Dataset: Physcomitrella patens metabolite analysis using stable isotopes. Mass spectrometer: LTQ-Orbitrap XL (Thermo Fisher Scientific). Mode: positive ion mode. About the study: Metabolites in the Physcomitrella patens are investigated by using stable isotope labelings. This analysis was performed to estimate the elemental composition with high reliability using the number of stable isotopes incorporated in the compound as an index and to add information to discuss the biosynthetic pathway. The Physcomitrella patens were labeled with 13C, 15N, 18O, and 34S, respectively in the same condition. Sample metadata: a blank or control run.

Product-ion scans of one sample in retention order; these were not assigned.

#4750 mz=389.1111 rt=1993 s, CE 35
[149.134] 130 | [166.817] 111 | [223.178] 60 | [297.020] 1000 | [325.062] 93 | [370.351] 43 | [371.092] 217

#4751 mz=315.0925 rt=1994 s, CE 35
[113.925] 41 | [185.202] 48 | [202.227] 40 | [223.036] 105 | [256.885] 58 | [268.744] 60 | [270.185] 53 | [273.938] 354 | [279.330] 122 | [286.290] 49 | [296.294] 161 | [297.022] 1000 | [298.058] 45 | [298.902] 44 | [299.945] 46

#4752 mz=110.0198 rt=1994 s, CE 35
[89.643] 1000 | [98.454] 202

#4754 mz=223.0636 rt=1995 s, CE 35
[182.997] 54 | [207.140] 1000 | [208.098] 177 | [209.021] 99

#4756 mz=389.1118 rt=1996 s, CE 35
[149.107] 118 | [166.987] 75 | [223.087] 68 | [281.228] 42 | [296.923] 1000 | [325.101] 88 | [342.969] 81 | [371.191] 114

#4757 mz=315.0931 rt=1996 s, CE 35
[213.267] 49 | [223.220] 74 | [235.183] 40 | [251.256] 43 | [269.185] 76 | [270.173] 168 | [273.111] 118 | [273.872] 253 | [279.341] 62 | [296.943] 1000 | [297.918] 60 | [298.809] 89

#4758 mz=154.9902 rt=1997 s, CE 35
[97.077] 83 | [110.873] 74 | [113.968] 1000

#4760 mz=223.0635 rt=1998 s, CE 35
[183.103] 57 | [207.118] 1000 | [208.087] 183 | [209.033] 110

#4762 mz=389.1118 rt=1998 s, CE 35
[149.150] 125 | [166.888] 69 | [296.924] 1000 | [325.007] 47 | [371.052] 226

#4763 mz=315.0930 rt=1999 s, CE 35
[223.143] 54 | [250.860] 62 | [259.171] 52 | [269.018] 172 | [273.975] 291 | [279.203] 45 | [297.036] 1000 | [298.899] 45

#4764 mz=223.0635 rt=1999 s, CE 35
[183.106] 264 | [207.016] 65 | [208.108] 1000 | [210.134] 84

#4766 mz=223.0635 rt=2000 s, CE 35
[182.954] 43 | [207.100] 1000 | [208.112] 193 | [209.085] 99

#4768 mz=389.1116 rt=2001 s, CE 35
[149.144] 114 | [167.088] 78 | [296.931] 1000 | [325.278] 53 | [348.057] 45 | [370.979] 217 | [372.103] 43

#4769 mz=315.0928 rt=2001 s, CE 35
[185.076] 53 | [223.196] 84 | [251.233] 45 | [269.161] 108 | [270.221] 61 | [273.137] 57 | [274.008] 183 | [291.735] 70 | [296.943] 1000

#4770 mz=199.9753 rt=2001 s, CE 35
[158.994] 1000

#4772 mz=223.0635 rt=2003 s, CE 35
[183.013] 55 | [207.111] 1000 | [208.146] 193 | [209.041] 91

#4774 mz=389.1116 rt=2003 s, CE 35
[149.077] 101 | [166.816] 44 | [223.019] 49 | [281.134] 46 | [297.016] 1000 | [325.159] 70 | [326.216] 41 | [370.455] 47 | [371.184] 130

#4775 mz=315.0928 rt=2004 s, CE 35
[185.100] 64 | [223.120] 82 | [269.223] 53 | [273.847] 172 | [278.813] 51 | [296.985] 1000 | [306.105] 64

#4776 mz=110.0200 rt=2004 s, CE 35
[103.979] 144 | [104.880] 262 | [108.100] 1000

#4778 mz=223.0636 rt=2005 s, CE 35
[183.141] 47 | [207.097] 1000 | [208.160] 194 | [209.039] 93

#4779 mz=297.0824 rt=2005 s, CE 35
[281.074] 1000

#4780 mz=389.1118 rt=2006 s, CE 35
[149.116] 112 | [166.923] 68 | [171.180] 66 | [223.132] 99 | [296.964] 1000 | [325.149] 153 | [326.220] 52 | [342.922] 77 | [370.912] 206

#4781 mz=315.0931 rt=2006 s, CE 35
[223.187] 92 | [251.130] 41 | [255.218] 55 | [269.211] 69 | [273.963] 315 | [279.139] 58 | [281.336] 41 | [294.016] 105 | [297.023] 1000 | [298.185] 41 | [299.036] 91

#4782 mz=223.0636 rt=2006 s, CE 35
[183.037] 288 | [208.126] 1000 | [210.030] 79

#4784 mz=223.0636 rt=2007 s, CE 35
[183.134] 47 | [207.098] 1000 | [208.139] 209 | [209.057] 88

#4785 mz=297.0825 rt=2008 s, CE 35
[281.144] 1000

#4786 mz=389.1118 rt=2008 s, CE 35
[149.092] 133 | [166.891] 97 | [223.189] 51 | [296.923] 1000 | [325.076] 117 | [326.174] 85 | [342.993] 52 | [344.122] 47 | [370.973] 250

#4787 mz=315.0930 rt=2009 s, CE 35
[223.135] 42 | [269.110] 81 | [273.141] 51 | [273.993] 222 | [297.087] 1000

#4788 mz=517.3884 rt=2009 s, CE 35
[294.966] 58 | [391.371] 62 | [392.308] 662 | [471.000] 174 | [472.023] 1000 | [476.055] 53 | [485.428] 53 | [487.111] 40 | [498.964] 110 | [500.950] 154 | [502.061] 165 | [503.172] 43

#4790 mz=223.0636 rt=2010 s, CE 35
[183.060] 54 | [207.071] 1000 | [208.108] 195 | [209.085] 95
